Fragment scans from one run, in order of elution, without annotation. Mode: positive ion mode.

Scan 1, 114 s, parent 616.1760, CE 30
M/Z	rel. int. (%)
59.0614	7
92.0130	7
395.9659	8
468.0060	7
498.1536	9
557.1636	79
616.1750	100

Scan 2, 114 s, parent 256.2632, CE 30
M/Z	rel. int. (%)
57.0710	7
83.0864	4
88.0763	8
119.1204	4
161.0818	4
239.1483	6
256.2632	100

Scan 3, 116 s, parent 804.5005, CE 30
M/Z	rel. int. (%)
71.0863	5
81.0710	4
86.0970	6
95.0861	5
155.0094	3
184.0735	100
246.2278	4
282.2787	4
313.2741	13
668.7062	3

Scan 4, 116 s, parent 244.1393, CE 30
M/Z	rel. int. (%)
101.0090	15
119.0195	100
137.0297	42
142.0351	53
160.0455	17
161.0660	65
179.0765	49
184.0816	5
207.2421	5

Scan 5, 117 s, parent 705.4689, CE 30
M/Z	rel. int. (%)
85.1022	27
96.0295	22
96.0413	25
99.8854	23
128.0061	24
184.0732	100
184.9424	27
538.5982	25
686.3559	28

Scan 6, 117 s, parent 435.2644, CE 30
M/Z	rel. int. (%)
51.1337	8
51.4596	8
59.0615	100
64.9781	12
91.5531	18
99.5519	9
116.2398	12
137.8248	13
185.3833	14
249.4211	13

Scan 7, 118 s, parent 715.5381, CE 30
M/Z	rel. int. (%)
86.0973	9
125.0006	3
184.0736	100
579.3502	3
688.8137	4

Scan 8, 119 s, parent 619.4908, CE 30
M/Z	rel. int. (%)
93.8915	11
162.9987	12
169.2196	11
235.2802	12
339.2503	100
619.4877	92

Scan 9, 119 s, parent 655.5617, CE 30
M/Z	rel. int. (%)
59.0615	100
96.0572	4
266.0157	5
567.1400	6

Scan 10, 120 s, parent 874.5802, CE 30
M/Z	rel. int. (%)
86.0974	7
184.0736	100

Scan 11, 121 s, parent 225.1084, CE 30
M/Z	rel. int. (%)
101.0094	12
105.0053	6
119.0193	75
125.9955	6
137.0296	38
142.0352	100
144.8938	6
160.0457	51
161.0663	40
179.0763	36

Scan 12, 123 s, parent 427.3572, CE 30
M/Z	rel. int. (%)
50.9664	35
59.0613	25
86.9846	26
89.8828	30
90.0667	27
95.0857	56
254.9180	32
427.3565	100

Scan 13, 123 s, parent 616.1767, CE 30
M/Z	rel. int. (%)
57.9677	9
94.0542	11
168.8194	11
327.0137	11
408.9555	12
557.1616	59
616.1742	100

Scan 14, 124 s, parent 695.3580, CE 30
M/Z	rel. int. (%)
52.0478	10
58.0393	9
59.0614	100
295.9797	11
386.3855	13
549.9761	12
589.8471	12
679.1264	11

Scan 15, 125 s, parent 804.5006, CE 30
M/Z	rel. int. (%)
80.1021	4
86.0971	7
184.0735	100
287.0746	5
341.3048	6
363.8169	4
378.6653	5
416.1873	5
553.8690	6
638.1746	5

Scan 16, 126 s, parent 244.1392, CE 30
M/Z	rel. int. (%)
101.0090	22
119.0193	100
124.0246	7
137.0295	53
142.0351	59
143.0770	4
160.0455	23
161.0660	100
179.0765	72
184.0815	4

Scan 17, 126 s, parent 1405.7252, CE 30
M/Z	rel. int. (%)
97.9646	4
112.0209	4
181.8950	4
557.1611	8
586.6584	5
616.1770	100
723.3427	5
1405.7107	9

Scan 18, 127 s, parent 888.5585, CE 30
M/Z	rel. int. (%)
86.0969	12
130.0028	10
184.0738	100
315.9779	11
341.3027	12
606.9204	13

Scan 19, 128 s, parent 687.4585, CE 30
M/Z	rel. int. (%)
95.0867	37
99.0810	38
158.8859	41
179.1426	100
277.2151	74
348.9299	37
506.6073	37
549.6394	39
589.4824	50
675.0725	57

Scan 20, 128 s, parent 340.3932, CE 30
M/Z	rel. int. (%)
77.6681	7
84.5742	7
115.7390	7
199.9920	8
221.6833	8
340.3941	100

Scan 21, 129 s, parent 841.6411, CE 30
M/Z	rel. int. (%)
86.0971	7
125.0004	5
184.0734	100
185.0765	4
658.5046	3

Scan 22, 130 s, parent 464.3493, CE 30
M/Z	rel. int. (%)
52.9647	3
88.1129	7
89.8811	4
195.7653	4
423.3228	100

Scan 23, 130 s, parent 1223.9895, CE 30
M/Z	rel. int. (%)
423.3230	100
441.3314	7

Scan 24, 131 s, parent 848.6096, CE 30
M/Z	rel. int. (%)
78.9491	3
86.0971	6
184.0735	100
391.4604	4
709.1808	4

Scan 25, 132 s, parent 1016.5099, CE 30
M/Z	rel. int. (%)
77.0324	4
163.8811	4
166.0635	5
184.0294	5
201.1217	5
382.0290	5
486.3999	5
557.1582	20
616.1769	100

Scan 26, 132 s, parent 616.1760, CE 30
M/Z	rel. int. (%)
59.0612	13
107.1271	15
128.1499	16
129.1627	18
143.9377	15
557.1589	61
616.1742	100

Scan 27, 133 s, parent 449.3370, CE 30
M/Z	rel. int. (%)
59.0614	100
175.1751	3

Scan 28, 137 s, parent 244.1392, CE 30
M/Z	rel. int. (%)
101.0090	15
104.0926	4
119.0193	100
137.0296	48
142.0352	62
143.0558	5
160.0461	21
161.0662	93
179.0767	66
184.0810	7

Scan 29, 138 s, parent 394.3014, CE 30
M/Z	rel. int. (%)
57.0710	15
71.0865	27
74.9536	13
89.0606	34
150.0270	21
151.0283	21
195.1234	28
198.2331	17
394.3011	100

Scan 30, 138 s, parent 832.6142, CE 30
M/Z	rel. int. (%)
86.0973	6
184.0735	100

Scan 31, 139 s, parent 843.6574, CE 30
M/Z	rel. int. (%)
86.0972	7
125.0003	3
184.0734	100

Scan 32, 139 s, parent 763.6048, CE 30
M/Z	rel. int. (%)
70.0924	10
149.9358	11
181.8079	12
184.0733	59
393.2969	100
401.2975	12

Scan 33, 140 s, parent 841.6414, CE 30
M/Z	rel. int. (%)
86.0973	7
125.0003	3
184.0735	100
658.5099	5

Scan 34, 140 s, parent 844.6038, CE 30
M/Z	rel. int. (%)
86.0972	8
125.0002	3
184.0734	100
185.0772	6

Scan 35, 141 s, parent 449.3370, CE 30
M/Z	rel. int. (%)
59.0614	100

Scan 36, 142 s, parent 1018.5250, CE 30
M/Z	rel. int. (%)
557.1608	10
616.0774	5
616.1772	100

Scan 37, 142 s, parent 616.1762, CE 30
M/Z	rel. int. (%)
84.1151	15
89.0240	16
143.9126	18
296.1041	22
300.2102	20
545.9659	17
553.8648	21
557.1636	58
571.7848	17
616.1736	100

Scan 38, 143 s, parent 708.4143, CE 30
M/Z	rel. int. (%)
88.1128	100

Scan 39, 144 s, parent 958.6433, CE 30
M/Z	rel. int. (%)
159.0799	20
223.0517	49
279.1141	35
335.1768	25
453.1220	32
509.1866	93
565.2491	34
621.3106	100
629.4478	22
825.8226	23

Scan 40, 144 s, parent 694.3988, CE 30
M/Z	rel. int. (%)
74.0974	100
88.9635	5
120.8543	5
184.0730	8
462.8748	7

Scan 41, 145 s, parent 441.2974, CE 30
M/Z	rel. int. (%)
68.5449	19
87.6243	23
91.5514	61
91.5566	39
120.2655	22
138.6191	19
221.6362	21
312.2631	24
427.6515	23
441.2960	100

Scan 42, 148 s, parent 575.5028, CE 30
M/Z	rel. int. (%)
57.0710	41
67.0552	60
71.0864	57
81.0706	83
83.0864	29
85.1021	35
93.0710	32
95.0863	100
109.1015	37
575.5012	81

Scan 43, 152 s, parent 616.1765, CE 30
M/Z	rel. int. (%)
53.9694	16
55.0462	18
115.1572	25
140.8327	20
524.3972	24
557.1646	51
616.1766	100

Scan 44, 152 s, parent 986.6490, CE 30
M/Z	rel. int. (%)
84.0473	34
130.1108	32
145.0613	31
175.1484	37
285.8701	31
368.8292	40
369.3527	100
430.2091	37
436.7606	36
483.8560	37

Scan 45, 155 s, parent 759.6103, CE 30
M/Z	rel. int. (%)
184.0738	100
185.0770	12
390.1004	13
546.4705	12
618.5193	15

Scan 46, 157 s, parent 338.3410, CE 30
M/Z	rel. int. (%)
111.1165	61
114.8407	51
123.0329	55
256.2644	100
338.3410	78

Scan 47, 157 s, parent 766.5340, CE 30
M/Z	rel. int. (%)
130.0179	26
184.0736	100
249.7363	29
283.2934	29

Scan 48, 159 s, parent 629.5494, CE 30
M/Z	rel. int. (%)
57.0708	57
67.0550	43
71.0863	64
81.0704	47
93.0708	37
95.0860	31
109.1017	43
121.1014	32
375.9865	31
629.5497	100

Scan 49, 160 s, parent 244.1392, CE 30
M/Z	rel. int. (%)
101.0090	25
119.0193	100
124.0245	8
137.0299	48
142.0349	72
160.0459	20
161.0661	78
179.0394	6
179.0767	54

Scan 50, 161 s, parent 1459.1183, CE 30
M/Z	rel. int. (%)
125.0001	4
184.0735	100

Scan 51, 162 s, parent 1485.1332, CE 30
M/Z	rel. int. (%)
124.9998	4
184.0735	100

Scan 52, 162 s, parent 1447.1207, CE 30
M/Z	rel. int. (%)
125.0001	5
184.0735	100
185.0781	5
269.2481	4
515.2239	5
1388.6919	5

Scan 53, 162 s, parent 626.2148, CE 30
M/Z	rel. int. (%)
83.1139	39
91.0578	56
210.9924	38
223.0630	45
285.0098	83
299.0617	87
355.0712	100
359.0273	61
362.7483	37
532.5245	42

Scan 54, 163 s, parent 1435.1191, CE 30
M/Z	rel. int. (%)
184.0735	100

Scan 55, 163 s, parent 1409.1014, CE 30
M/Z	rel. int. (%)
125.0000	5
131.9320	3
184.0735	100
185.0770	6
186.0780	5
653.2181	4
727.6236	4

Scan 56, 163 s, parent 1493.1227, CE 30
M/Z	rel. int. (%)
125.0002	7
184.0734	100
185.0770	6
425.8017	4
678.4960	4
760.5137	4
838.2825	4
1022.3021	5
1213.1154	4
1304.4778	4

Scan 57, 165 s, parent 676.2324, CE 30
M/Z	rel. int. (%)
184.0735	23
487.3887	7
557.1615	22
616.1757	100

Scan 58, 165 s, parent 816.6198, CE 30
M/Z	rel. int. (%)
86.0973	5
184.0735	100

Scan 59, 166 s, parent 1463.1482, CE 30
M/Z	rel. int. (%)
184.0734	100

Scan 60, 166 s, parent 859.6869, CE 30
M/Z	rel. int. (%)
86.0973	7
125.0001	4
184.0734	100
499.5813	3

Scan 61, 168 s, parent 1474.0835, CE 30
M/Z	rel. int. (%)
125.0002	6
184.0735	100
758.5681	4

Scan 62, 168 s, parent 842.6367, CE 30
M/Z	rel. int. (%)
86.0972	4
184.0735	100

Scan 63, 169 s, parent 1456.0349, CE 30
M/Z	rel. int. (%)
184.0735	93
313.2728	37
575.5032	100
599.4985	62
637.0048	22
666.7256	21
750.7828	18
1126.0516	20
1234.8340	18
1325.1953	24

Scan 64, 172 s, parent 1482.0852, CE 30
M/Z	rel. int. (%)
125.0003	3
184.0736	100
185.0765	3
1425.8353	3

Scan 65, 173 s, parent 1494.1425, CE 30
M/Z	rel. int. (%)
125.0001	4
184.0735	100
734.5650	3

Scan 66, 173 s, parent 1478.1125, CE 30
M/Z	rel. int. (%)
125.0002	5
184.0735	100
760.5854	6

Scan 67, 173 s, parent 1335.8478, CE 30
M/Z	rel. int. (%)
126.0553	25
138.0552	15
186.0769	18
204.0866	40
262.2532	89
264.2684	100
280.2636	14
282.2794	14
610.5899	12
628.6035	34

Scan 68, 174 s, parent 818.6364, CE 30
M/Z	rel. int. (%)
86.0970	7
100.8906	3
184.0735	100
209.2236	3
534.0148	3
677.5490	6
689.1728	4
702.7825	4
744.3134	4

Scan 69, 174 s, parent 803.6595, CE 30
M/Z	rel. int. (%)
86.0971	7
184.0735	100

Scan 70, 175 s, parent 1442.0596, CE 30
M/Z	rel. int. (%)
184.0735	100
390.0322	24
462.1613	27
477.7374	26
574.6190	25
577.5135	64

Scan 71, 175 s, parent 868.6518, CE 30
M/Z	rel. int. (%)
86.0974	6
134.1718	4
165.9856	5
184.0734	100
229.1455	4
317.3669	4
334.7538	4
476.2362	4

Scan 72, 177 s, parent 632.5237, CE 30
M/Z	rel. int. (%)
63.4386	69
74.2186	57
91.5542	100
266.6855	74
342.6844	64

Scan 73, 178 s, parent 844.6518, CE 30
M/Z	rel. int. (%)
111.0737	6
184.0736	100
407.9599	6
450.8638	7
549.7946	6
599.3055	6
628.8246	7
764.2878	8
787.5738	7

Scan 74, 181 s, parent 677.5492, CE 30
M/Z	rel. int. (%)
81.0707	7
383.3312	100
383.3816	4
617.1795	8

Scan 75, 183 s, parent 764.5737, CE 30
M/Z	rel. int. (%)
60.0818	3
102.1283	100
184.0732	10

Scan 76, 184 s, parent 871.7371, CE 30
M/Z	rel. int. (%)
86.0973	4
184.0735	100

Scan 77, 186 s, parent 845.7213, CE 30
M/Z	rel. int. (%)
86.0974	6
172.0337	3
184.0735	100
185.0775	3
297.1455	3
413.9438	3
462.4302	3

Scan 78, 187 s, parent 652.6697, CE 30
M/Z	rel. int. (%)
67.0890	3
88.1129	100
348.0397	3
535.6578	3

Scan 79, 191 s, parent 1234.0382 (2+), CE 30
M/Z	rel. int. (%)
184.0735	100
654.6158	34
655.6216	16
778.6104	23
779.6163	19
827.6943	9
837.6766	19
838.6863	14
962.6708	8
1478.5558	6

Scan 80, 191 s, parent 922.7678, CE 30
M/Z	rel. int. (%)
85.0892	53
245.9910	61
301.9891	71
577.5204	100
819.8165	78

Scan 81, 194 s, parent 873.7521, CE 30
M/Z	rel. int. (%)
86.0972	12
160.9616	6
184.0736	100
243.8635	6
289.7599	7
293.0982	6
363.8251	7
572.4611	8
702.1030	9

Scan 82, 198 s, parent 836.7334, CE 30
M/Z	rel. int. (%)
69.0708	59
71.0864	73
81.0706	70
95.0862	100
109.1013	56
184.0734	63
261.2210	77
523.4744	100
545.4545	75
573.4860	83

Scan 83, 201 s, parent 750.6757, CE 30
M/Z	rel. int. (%)
88.1128	100

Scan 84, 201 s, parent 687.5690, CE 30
M/Z	rel. int. (%)
67.0548	17
95.0858	22
147.1163	19
153.0060	16
319.2243	64
369.3514	52
548.7883	20
651.0475	20
687.5614	100

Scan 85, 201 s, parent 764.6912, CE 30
M/Z	rel. int. (%)
60.0819	4
102.1284	100

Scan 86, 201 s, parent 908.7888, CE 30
M/Z	rel. int. (%)
69.0708	37
71.0865	66
81.0706	64
95.0860	96
99.0807	39
109.1017	55
184.0735	98
239.2375	39
277.2155	44
579.5338	100

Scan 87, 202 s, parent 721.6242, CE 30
M/Z	rel. int. (%)
59.0614	100

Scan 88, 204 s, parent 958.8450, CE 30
M/Z	rel. int. (%)
88.1129	100

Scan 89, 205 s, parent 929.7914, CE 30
M/Z	rel. int. (%)
65.9921	7
86.0973	9
149.9231	8
184.0736	100
185.0778	9
241.9470	10
369.9912	10
379.8540	10
846.5787	11

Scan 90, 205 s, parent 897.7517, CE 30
M/Z	rel. int. (%)
69.0708	15
81.0706	21
121.1021	19
179.1432	32
277.2149	22
562.5103	18
615.4927	32
772.3710	19
861.7415	18
897.7522	100

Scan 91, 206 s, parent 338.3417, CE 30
M/Z	rel. int. (%)
57.0707	26
69.0707	43
81.0702	48
83.0861	67
95.0860	43
109.1017	63
118.0695	30
152.0950	34
256.2647	56
338.3409	100

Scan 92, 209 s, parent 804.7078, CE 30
M/Z	rel. int. (%)
69.0704	62
81.0707	100
83.0864	76
85.1019	59
95.0863	89
97.1021	68
111.1174	65
121.1022	62
184.0735	69
280.2390	63

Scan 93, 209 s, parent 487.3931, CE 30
M/Z	rel. int. (%)
74.0975	5
88.1129	100
102.1282	39
159.9687	6

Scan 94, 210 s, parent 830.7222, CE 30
M/Z	rel. int. (%)
67.0551	24
97.0578	22
183.0413	26
184.0736	100
397.1507	28
532.8082	31
564.4866	31
806.3506	28

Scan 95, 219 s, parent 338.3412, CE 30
M/Z	rel. int. (%)
69.0710	51
81.0705	42
83.0863	74
97.1017	76
109.1009	39
151.0045	42
256.2629	38
338.3410	100

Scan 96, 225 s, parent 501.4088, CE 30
M/Z	rel. int. (%)
51.2875	3
65.5791	4
88.1129	87
91.5547	4
102.1283	100
116.6698	5
149.0099	5
149.7647	4
251.3705	5

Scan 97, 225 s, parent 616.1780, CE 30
M/Z	rel. int. (%)
55.4927	52
94.7314	51
97.3508	50
108.6665	56
115.6646	55
143.4589	52
346.5013	53
386.6636	66
565.4299	73
616.1772	100

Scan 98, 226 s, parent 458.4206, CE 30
M/Z	rel. int. (%)
51.5227	10
56.1781	11
59.0613	32
88.1127	83
91.5524	100
186.6308	18
217.5661	14
335.7452	15

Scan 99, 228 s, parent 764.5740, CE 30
M/Z	rel. int. (%)
102.1282	100
130.0538	13
148.9977	13
550.4463	15

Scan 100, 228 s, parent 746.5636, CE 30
M/Z	rel. int. (%)
532.5903	91
539.4165	84
590.1630	83
707.9770	100

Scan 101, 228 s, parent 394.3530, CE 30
M/Z	rel. int. (%)
58.9740	39
89.0603	100
123.1380	52
209.1173	78

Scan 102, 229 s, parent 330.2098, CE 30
M/Z	rel. int. (%)
61.2990	37
63.6852	37
67.7649	39
74.4799	43
91.5539	100
181.5807	43
183.4494	53
183.9910	45
310.6561	54
313.5410	44

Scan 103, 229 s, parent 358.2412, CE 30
M/Z	rel. int. (%)
153.8858	94
230.8365	100
264.8699	93
269.9503	96

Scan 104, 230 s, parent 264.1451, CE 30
M/Z	rel. int. (%)
78.0373	39
98.9700	43
116.0529	56
123.0268	40
172.1162	100

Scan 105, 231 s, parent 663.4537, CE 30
M/Z	rel. int. (%)
66.0639	72
88.1035	94
397.1151	89
411.5002	100
469.8354	93

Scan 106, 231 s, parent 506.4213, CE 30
M/Z	rel. int. (%)
73.4628	8
79.0489	7
88.1129	100
91.5551	16
208.4250	8
243.3486	10

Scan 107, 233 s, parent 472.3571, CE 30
M/Z	rel. int. (%)
59.0614	100
88.1129	40
89.0477	37
102.1281	96
187.8129	43
307.1169	39
368.0087	39
431.7325	35

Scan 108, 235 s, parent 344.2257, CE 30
M/Z	rel. int. (%)
163.8703	3
241.2367	4
284.2948	100
311.3835	3

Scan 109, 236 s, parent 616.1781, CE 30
M/Z	rel. int. (%)
61.9518	72
70.0597	64
82.0904	70
121.0906	85
139.0474	69
158.9590	82
175.1151	100
350.7095	77

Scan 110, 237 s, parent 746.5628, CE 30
M/Z	rel. int. (%)
89.0605	100
95.0859	55
119.9242	55
133.0860	70
177.1233	55
184.0740	62
387.1143	74

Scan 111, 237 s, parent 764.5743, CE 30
M/Z	rel. int. (%)
56.0743	11
102.1283	100
113.0511	14
181.0952	15
233.1516	14
288.6945	18
548.1077	20

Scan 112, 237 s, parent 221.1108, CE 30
M/Z	rel. int. (%)
66.9786	9
113.0235	11
186.8488	9
221.1109	100

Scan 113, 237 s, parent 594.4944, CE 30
M/Z	rel. int. (%)
55.9998	68
89.0606	100
193.8665	74
420.3327	82

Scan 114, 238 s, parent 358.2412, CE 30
M/Z	rel. int. (%)
57.6987	26
58.1427	29
59.2936	27
91.5527	100
101.8698	33
102.7874	28
177.2656	38

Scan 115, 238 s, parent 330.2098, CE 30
M/Z	rel. int. (%)
62.2477	34
64.5956	37
75.6919	40
88.7807	44
91.5548	100
132.2501	40
139.6418	47

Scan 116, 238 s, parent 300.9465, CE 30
M/Z	rel. int. (%)
51.3757	65
66.8901	67
70.1524	62
77.6797	64
101.1443	89
129.2955	65
135.0307	100
141.3163	68
238.1022	71

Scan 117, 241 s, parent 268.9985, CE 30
M/Z	rel. int. (%)
104.9928	100
109.1021	9
149.0232	10
186.9949	11
198.0890	8
217.2767	8
223.1805	23

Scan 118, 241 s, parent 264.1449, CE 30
M/Z	rel. int. (%)
57.0709	45
58.0145	44
83.0455	44
116.0532	100
162.0430	66
172.1153	98

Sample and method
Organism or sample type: Homo sapiens
Acquired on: Thermo Q Exactive Orbitrap
Clinical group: MSUD after liver transplant
Extract: methanol
Method: reversed-phase C18, positive mode
Material: whole blood
Sample: chromatography: Reversed phase; Phenomenex Kinetex C18 (30 x 2.1mm,1.7um); sample source: Whole blood
Data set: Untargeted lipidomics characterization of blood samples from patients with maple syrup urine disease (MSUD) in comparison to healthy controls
